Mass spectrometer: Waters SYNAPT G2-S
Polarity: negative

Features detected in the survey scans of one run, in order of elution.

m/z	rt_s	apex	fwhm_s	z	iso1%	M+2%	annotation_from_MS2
429.136	197	2.4e3	33	-	-	-
439.159	202	2.0e5	12	1	18	6
363.165	202	1.0e5	12	1	16	-	C16H27O9-
421.206	202	1.6e4	20	-	-	-
461.141	202	1.1e4	15	-	-	-
403.159	202	9.7e3	33	-	-	-
431.152	202	7.9e3	24	-	-	-
507.146	202	7.4e3	12	-	-	-
285.133	202	3.3e3	15	-	-	-
405.175	202	2.6e3	37	-	-	-
541.262	202	2.5e3	20	-	-	-
393.063	206	1.6e4	12	-	-	-
335.152	206	1.2e4	25	-	-	-
383.132	206	7.3e3	24	1	21	-
477.175	206	5.4e3	17	-	-	-
432.230	206	4.8e3	40	-	-	-
481.131	206	4.8e3	33	-	-	-
303.108	209	9.2e4	17	1	11	-
371.095	209	3.4e4	24	-	-	-
323.058	209	3.0e4	15	-	-	-
113.024	209	2.7e4	15	-	-	-
453.174	209	2.1e4	15	-	-	-
361.149	209	2.0e4	24	1	24	-
449.201	209	1.8e4	12	1	23	-
447.221	209	8.8e3	15	1	25	-
471.184	209	4.2e3	28	-	-	-
430.215	209	2.9e3	44	-	-	-
370.095	209	2.7e3	12	-	-	-
387.164	209	2.3e3	15	-	-	-
248.095	214	6.0e4	20	-	-	-
219.063	214	3.3e4	13	-	-	-	C10H12NaO4-
229.017	214	1.9e4	33	-	-	-
153.092	214	1.4e4	17	-	-	-
385.185	214	8.2e3	20	1	20	-
425.180	214	8.2e3	17	1	25	-
385.149	214	5.0e3	17	1	14	-
185.082	214	3.4e3	20	-	-	-
269.139	214	2.9e3	28	-	-	-
287.051	214	2.9e3	24	-	-	-
411.201	214	2.8e3	24	-	-	-
269.150	217	2.2e4	24	-	-	-
455.187	217	5.5e3	21	1	23	-
245.139	217	4.3e3	17	-	-	-
141.092	217	3.7e3	20	-	-	-
523.201	217	3.4e3	21	-	-	-
407.063	217	3.2e3	17	-	-	-
267.121	217	2.2e3	37	-	-	-
387.201	222	4.0e4	17	1	19	-
243.123	222	1.4e4	17	-	-	-
207.063	222	8.9e3	20	-	-	-
347.170	222	6.4e3	21	-	-	-
265.105	222	5.0e3	17	-	-	-
433.150	222	4.3e3	35	-	-	-
333.154	222	2.2e3	17	-	-	-
381.118	226	1.3e4	17	-	-	-
399.164	226	9.1e3	25	1	19	-
343.138	226	8.1e3	17	-	-	-
393.062	226	4.7e3	25	-	-	-
459.149	230	8.4e4	12	1	20	4
481.130	230	3.1e4	12	-	-	-
385.167	230	1.8e4	15	-	-	-
283.118	230	8.5e3	12	-	-	-
222.974	230	8.1e3	12	-	-	-
335.134	230	5.9e3	20	-	-	-
445.204	230	3.8e3	25	-	-	-
229.144	230	3.5e3	12	-	-	-
549.117	230	3.4e3	24	-	-	-
239.128	230	3.4e3	25	-	-	-
513.170	230	2.5e3	17	-	-	-
241.107	234	9.3e3	17	1	16	-
263.089	234	9.0e3	20	-	-	-
197.118	234	6.3e3	17	-	-	-
449.201	234	3.9e3	17	1	30	-
377.144	234	3.8e3	17	-	-	-
325.092	234	3.3e3	15	-	-	-
473.129	234	3.1e3	24	1	22	-
248.989	234	3.0e3	24	-	-	-
359.133	237	5.3e4	15	1	16	-
183.102	237	3.1e4	15	-	-	-
427.120	237	1.8e4	15	-	-	-
175.024	237	1.8e4	24	-	-	-
457.133	237	1.0e4	15	-	-	-
363.164	237	6.3e3	15	-	-	-
479.114	237	4.1e3	15	-	-	-
495.108	237	3.9e3	15	-	-	-
499.216	237	3.8e3	12	-	-	-
247.154	237	2.8e3	33	-	-	-
245.139	237	2.8e3	20	-	-	-
217.017	242	1.8e4	13	-	-	-	C8H9O5S-
447.125	242	1.1e4	15	-	-	-
389.217	242	8.8e3	12	1	22	-
401.180	246	3.3e4	17	-	-	-
383.169	246	1.2e4	20	1	24	-
469.166	246	5.3e3	25	-	-	-
435.185	246	3.8e3	21	-	-	-
451.157	246	3.1e3	20	-	-	-
265.107	250	1.0e4	21	-	-	-
399.127	250	3.5e3	48	1	28	-
447.185	254	9.6e3	17	-	-	-
471.221	254	3.3e3	17	-	-	-
539.246	254	2.8e3	33	1	37	-
485.164	259	1.5e5	15	1	20	-
507.145	259	3.3e4	15	-	-	-
187.097	259	2.7e4	12	-	-	-
209.079	259	1.4e4	17	-	-	-
125.097	259	4.6e3	17	-	-	-
387.201	259	4.3e3	15	-	-	-
259.027	259	2.5e3	20	-	-	-
529.127	259	2.5e3	33	-	-	-
318.136	259	2.5e3	20	-	-	-
396.110	262	7.7e3	20	-	-	-
411.200	262	5.3e3	28	-	-	-
433.206	262	3.9e3	17	-	-	-
431.190	262	3.7e3	37	-	-	-
371.133	262	2.3e3	25	-	-	-
373.149	266	1.1e4	12	-	-	-
389.089	266	8.1e3	12	-	-	-
183.102	266	3.9e3	24	-	-	-
359.134	266	3.6e3	15	-	-	-
455.188	266	3.5e3	15	-	-	-
153.092	266	3.4e3	28	-	-	-
219.063	266	2.7e3	24	-	-	-
475.215	266	2.3e3	15	-	-	-
269.150	270	7.4e5	13	1	12	1	C13H21N2O4-
337.137	270	3.1e4	12	-	-	-
251.139	270	1.5e4	13	-	-	-
145.061	270	1.2e4	17	-	-	-
127.051	270	6.9e3	13	-	-	-
243.123	270	6.0e3	25	-	-	-
389.143	270	5.5e3	20	-	-	-
489.137	270	3.7e3	20	-	-	-
345.154	274	4.0e6	17	1	16	2	C16H25O8-
361.149	274	1.5e4	13	-	-	-
445.078	274	1.5e4	25	-	-	-
137.024	274	1.3e4	20	-	-	-
368.079	274	8.3e3	20	-	-	-
327.145	274	4.1e3	24	-	-	-
285.133	274	3.7e3	17	-	-	-
375.164	274	3.6e3	17	-	-	-
444.069	274	2.3e3	12	-	-	-
405.175	279	8.6e4	17	1	17	-
427.157	279	1.6e4	17	1	17	15
385.185	279	1.2e4	25	1	17	-
507.146	279	3.9e3	12	-	-	-
267.122	279	3.6e3	37	-	-	-
425.143	282	1.4e4	21	-	-	-
201.022	282	1.0e4	13	-	-	-
383.152	282	6.0e3	21	-	-	-
385.148	282	4.3e3	35	-	-	-
217.018	282	4.2e3	12	-	-	-
283.118	282	2.5e3	37	-	-	-
269.139	287	9.0e3	15	-	-	-
363.165	287	5.0e3	15	1	15	-
372.111	287	2.7e3	12	-	-	-
345.155	291	1.7e6	12	1	14	-	C16H25O8-
713.298	291	1.5e5	20	-	-	-
413.142	291	9.0e4	12	1	17	3	C17H26NaO10-
781.285	291	1.6e4	20	-	-	-
383.170	291	9.6e3	28	-	-	-
481.129	291	8.8e3	12	1	23	7
433.113	291	6.3e3	23	-	-	-
429.110	291	4.9e3	28	-	-	-
444.071	291	4.6e3	20	-	-	-
521.186	291	4.0e3	15	-	-	-
490.077	291	2.7e3	20	1	30	-
403.114	291	2.4e3	17	-	-	-
389.091	294	5.0e4	12	1	16	-
411.073	294	7.8e3	12	-	-	-
549.117	294	4.2e3	15	1	23	-
514.236	294	2.6e3	23	-	-	-
495.221	294	2.4e3	15	-	-	-
387.201	299	3.9e3	20	1	20	-
199.097	299	3.2e3	20	-	-	-
338.069	302	1.1e4	13	-	-	-
387.165	302	9.5e3	16	1	18	-
398.126	302	7.2e3	16	1	30	-
381.137	302	6.2e3	13	-	-	-
174.956	302	3.9e3	154	-	-	-
425.180	307	3.3e4	16	1	19	-
513.232	307	8.3e3	23	-	-	-
433.206	307	7.9e3	28	1	19	-
335.076	307	7.1e3	13	-	-	-
229.017	307	6.9e3	13	-	-	-
357.058	307	3.2e3	28	-	-	-
389.143	307	2.6e3	23	-	-	-
185.118	307	2.5e3	21	-	-	-
345.155	311	1.5e5	13	1	14	-
477.102	311	5.1e4	23	1	22	-	C22H21O12-
243.123	311	2.9e4	16	-	-	-	C12H19O5-
413.141	311	1.7e4	13	-	-	-	C17H26NaO10-
455.154	311	1.5e4	16	1	22	-
265.105	311	1.5e4	16	-	-	-
199.134	311	1.2e4	12	-	-	-
245.048	311	9.8e3	13	-	-	-
361.149	311	7.1e3	16	1	13	-
499.084	315	1.4e4	15	-	-	-
385.186	315	8.1e3	25	-	-	-
421.207	315	3.1e3	16	-	-	-
413.217	315	3.1e3	15	-	-	-
425.144	315	2.6e3	20	-	-	-
396.110	315	2.3e3	12	-	-	-
342.100	322	1.9e4	12	-	-	-
285.043	322	6.3e3	12	-	-	-	C12H13O6S-
485.165	322	2.7e3	23	-	-	-
383.170	327	1.0e4	13	1	17	-
405.175	327	7.5e3	16	-	-	-
273.170	327	4.4e3	16	-	-	-
112.986	327	3.9e3	41	-	-	-
409.186	330	1.4e4	16	-	-	-
355.102	330	1.3e4	32	1	15	-
199.098	330	5.0e3	25	-	-	-
375.164	330	3.1e3	16	-	-	-
203.128	330	2.4e3	12	-	-	-
477.173	330	2.2e3	25	-	-	-
185.118	335	3.1e3	16	-	-	-
439.159	339	4.6e5	16	1	18	-	C21H27O10-
473.143	339	8.3e4	13	1	24	-
239.002	339	2.9e4	12	-	-	-
159.045	339	6.1e3	12	-	-	-
383.133	339	2.3e3	20	-	-	-
377.181	343	1.2e4	15	1	17	-
221.080	343	6.7e3	23	-	-	-
155.108	343	4.9e3	15	-	-	-
387.191	343	2.8e3	25	-	-	-
399.164	343	2.7e3	15	-	-	-
383.170	347	1.4e4	20	1	20	-
213.023	347	1.2e4	12	-	-	-
400.143	347	1.1e4	12	-	-	-
401.144	347	5.4e3	25	1	42	-
535.217	347	4.0e3	24	-	-	-
229.018	347	3.6e3	24	-	-	-
347.171	350	8.9e4	12	-	-	-
473.238	350	1.5e4	20	-	-	-
415.158	350	1.1e4	15	-	-	-
385.150	350	7.3e3	24	-	-	-
541.225	350	2.8e3	24	-	-	-
269.150	350	2.3e3	24	-	-	-
423.127	350	2.2e3	20	-	-	-
198.113	355	4.7e4	17	-	-	-
401.181	355	8.1e3	17	-	-	-
409.148	355	6.8e3	29	-	-	-
363.165	355	6.3e3	44	-	-	-
243.123	355	6.3e3	25	-	-	-
265.105	355	2.4e3	15	-	-	-
345.155	359	4.1e4	22	-	-	-
387.165	359	2.9e4	20	-	-	-
413.143	359	1.5e4	17	1	26	-
385.186	359	1.4e4	41	-	-	-
477.233	359	1.2e4	17	1	26	45
537.232	359	1.1e4	20	-	-	-
449.202	359	1.0e4	25	-	-	-
461.201	359	5.2e3	25	-	-	-
259.155	359	2.6e3	32	-	-	-
445.207	364	7.8e4	22	1	20	-
317.124	364	4.2e4	17	-	-	-
385.110	364	1.7e4	25	-	-	-
361.149	364	1.5e4	17	-	-	-
427.160	364	1.4e4	25	-	-	-
543.269	364	1.1e4	29	-	-	-
363.202	364	5.7e3	17	-	-	-
593.233	364	4.2e3	32	-	-	-
269.175	364	3.5e3	32	-	-	-
281.103	364	3.5e3	29	-	-	-
429.138	364	3.0e3	17	-	-	-
449.142	364	2.9e3	33	-	-	-
259.181	364	2.6e3	25	-	-	-
411.201	367	6.3e4	17	1	19	-	C21H31O8-
383.152	367	5.4e4	16	1	21	-
439.160	367	5.4e4	13	-	-	-
431.227	367	4.8e4	17	1	22	-
201.113	367	3.9e4	17	-	-	-
453.175	367	3.8e4	17	1	29	-
407.191	367	9.2e3	17	1	17	-
223.096	367	8.9e3	20	-	-	-
475.158	367	7.9e3	20	-	-	-
403.160	367	5.6e3	29	1	20	-
425.143	367	5.5e3	17	-	-	-
479.189	367	5.4e3	20	-	-	-
448.160	367	5.3e3	25	-	-	-
428.197	367	4.4e3	20	-	-	-
499.215	367	3.9e3	37	1	25	-
139.113	367	3.8e3	20	-	-	-
445.169	367	3.2e3	20	-	-	-
336.148	367	3.1e3	20	-	-	-
431.190	372	4.6e4	16	1	20	-
527.284	372	2.4e4	20	-	-	-
385.167	372	1.8e4	12	-	-	-
354.100	372	1.6e4	16	-	-	-
387.201	372	9.0e3	20	-	-	-
489.195	372	4.6e3	17	-	-	-
179.108	372	4.5e3	24	-	-	-
538.234	372	4.2e3	24	-	-	-
377.181	372	4.2e3	29	-	-	-
475.216	372	4.1e3	29	1	22	56
255.159	372	2.6e3	58	-	-	-
389.180	376	8.9e4	17	1	18	-
462.175	376	5.5e4	17	1	23	-
493.227	376	5.0e4	25	-	-	-
411.164	376	1.3e4	25	-	-	-
267.123	376	8.1e3	17	-	-	-
548.305	376	8.0e3	20	-	-	-
425.179	376	7.0e3	37	1	27	-
213.149	376	6.2e3	20	-	-	-
457.169	376	4.0e3	17	-	-	-
246.075	376	3.5e3	32	2	26	-
447.221	376	3.4e3	46	1	26	-
293.149	376	3.1e3	29	-	-	-
357.153	376	2.7e3	20	-	-	-
359.133	376	2.6e3	12	-	-	-
433.206	379	3.3e5	12	1	17	-	C20H33O10-
541.262	379	2.2e5	16	1	26	-
525.268	379	6.8e4	12	1	28	-
455.188	379	3.9e4	16	1	20	-
213.113	379	2.2e4	16	-	-	-
593.255	379	5.6e3	24	-	-	-
455.153	379	5.3e3	29	1	31	-
211.134	379	4.5e3	20	-	-	-
235.095	379	4.4e3	24	-	-	-
295.165	379	3.0e3	37	-	-	-
503.247	379	2.8e3	41	-	-	-
415.159	379	2.4e3	37	-	-	-
539.248	384	3.9e5	25	1	25	-
272.129	384	6.2e4	13	1	18	-	C16H18NO3-
353.088	384	4.0e4	13	-	-	-
387.165	384	2.8e4	16	1	20	-
483.255	384	2.5e4	17	-	-	-
319.139	384	1.0e4	22	-	-	-
415.232	384	9.9e3	25	-	-	-
427.159	384	7.2e3	25	-	-	-
405.175	384	4.0e3	41	-	-	-
371.170	384	3.2e3	29	-	-	-
481.243	388	3.6e5	13	1	22	-	C25H37O9-
341.123	388	6.4e4	17	1	16	-
453.175	388	2.4e4	17	1	23	-
165.092	388	2.1e4	17	-	-	-
549.230	388	1.7e4	13	-	-	-
409.110	388	1.4e4	17	-	-	-
273.170	388	6.0e3	41	-	-	-
359.170	388	5.9e3	13	-	-	-
519.185	388	3.9e3	37	-	-	-
467.063	388	3.7e3	20	-	-	-
311.149	388	3.2e3	32	-	-	-
512.264	388	2.9e3	29	-	-	-
525.231	388	2.6e3	29	1	29	-
377.217	388	2.5e3	20	-	-	-
295.154	388	2.3e3	32	-	-	-
429.175	392	2.3e4	17	1	20	-
225.113	392	1.2e4	17	-	-	-
624.336	392	8.7e3	22	-	-	-
439.159	392	6.9e3	17	-	-	-
474.175	392	5.4e3	24	-	-	-
463.253	392	4.3e3	17	-	-	-
469.169	392	4.1e3	32	-	-	-
417.175	392	3.8e3	20	-	-	-
425.144	392	3.4e3	22	-	-	-
373.148	392	3.2e3	32	-	-	-
485.237	392	3.1e3	66	-	-	-
651.383	392	2.4e3	32	-	-	-
343.139	396	3.5e5	13	1	14	-
479.227	396	3.3e5	17	1	23	-
389.180	396	1.8e5	17	1	17	-
175.025	396	7.1e4	20	1	6	-
709.266	396	6.5e4	20	-	-	-
113.025	396	5.9e4	20	1	5	-
329.160	396	5.7e4	20	1	17	-
640.331	396	5.5e4	25	-	-	-
411.201	396	5.5e4	17	1	19	-
167.108	396	5.0e4	17	1	10	-
411.126	396	3.5e4	17	1	18	-
443.192	396	3.1e4	17	-	-	-
527.212	396	1.6e4	29	-	-	-
505.263	396	1.6e4	17	1	21	-
413.180	396	1.5e4	24	1	22	-
581.257	396	9.1e3	20	1	38	-
547.214	396	7.9e3	29	-	-	-
350.163	396	7.0e3	20	-	-	-
596.272	396	4.4e3	29	-	-	-
403.196	396	3.7e3	53	1	28	-
412.171	396	3.6e3	25	-	-	-
103.004	396	3.3e3	20	-	-	-
387.237	396	2.5e3	20	-	-	-
300.126	401	2.9e4	12	-	-	-
437.179	401	1.7e4	16	1	27	-
567.278	401	1.6e4	20	1	32	-
523.253	401	1.3e4	12	-	-	-
643.366	401	1.3e4	24	-	-	-
331.139	401	9.8e3	16	-	-	-
483.184	401	4.2e3	16	-	-	-
409.185	401	4.2e3	16	-	-	-
215.128	401	3.8e3	16	-	-	-
419.191	401	3.6e3	29	-	-	-
581.293	401	2.6e3	53	1	30	-
461.183	401	2.6e3	29	-	-	-
526.245	404	9.6e4	20	1	27	-
427.196	404	6.3e4	17	1	22	-
415.196	404	3.9e4	20	1	19	-
305.160	404	3.0e4	20	-	-	-
527.283	404	1.5e4	20	1	24	-
532.311	404	1.3e4	25	-	-	-
529.263	404	9.3e3	20	-	-	-
